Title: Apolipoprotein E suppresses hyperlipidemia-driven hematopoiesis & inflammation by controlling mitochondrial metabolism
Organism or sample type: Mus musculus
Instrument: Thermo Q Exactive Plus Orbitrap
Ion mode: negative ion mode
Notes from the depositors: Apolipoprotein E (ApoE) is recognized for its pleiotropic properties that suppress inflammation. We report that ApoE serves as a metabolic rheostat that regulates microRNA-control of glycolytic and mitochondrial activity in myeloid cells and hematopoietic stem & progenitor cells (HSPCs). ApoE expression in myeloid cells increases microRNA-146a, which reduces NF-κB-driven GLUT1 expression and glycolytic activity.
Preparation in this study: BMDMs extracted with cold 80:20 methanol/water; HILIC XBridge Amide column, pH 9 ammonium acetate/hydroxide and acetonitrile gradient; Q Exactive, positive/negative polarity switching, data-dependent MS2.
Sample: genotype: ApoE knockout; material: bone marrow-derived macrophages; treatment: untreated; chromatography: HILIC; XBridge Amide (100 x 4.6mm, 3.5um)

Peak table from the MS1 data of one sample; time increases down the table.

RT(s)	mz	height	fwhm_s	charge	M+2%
1071	141.0125	1.1e5	35	-	-
1071	158.9116	8.6e4	33	-	-
1075	76.9702	5.8e4	14	-	-
1075	155.2026	3.8e4	31	-	-
1077	60.0197	4.2e4	16	-	-
1078	116.9287	6.7e5	26	-	-
1085	122.0247	6.9e4	10	-	-
1091	158.9116	1.1e5	26	-	-
1094	154.9955	9.4e4	31	-	-
1094	60.0198	5.7e4	21	-	-
1096	122.0248	8.0e4	16	-	-
1098	76.9702	6.0e4	30	-	-
1101	69.0095	4.4e5	54	-	-
1105	125.9002	1.1e5	38	-	-
1105	208.9242	3.8e4	30	-	-
1105	253.2174	3.3e4	128	-	-
1106	158.9118	1.0e5	23	-	-
1111	208.9449	4.4e4	119	-	-
1118	122.0248	9.3e4	29	-	-
1120	76.9702	6.2e4	12	-	-
1122	158.9116	1.0e5	14	-	-
1122	60.0198	4.1e4	7	-	-
1125	94.9807	9.9e5	149	-	-
1131	172.9518	3.7e4	24	-	-
1134	94.9807	1.0e6	10	-	-
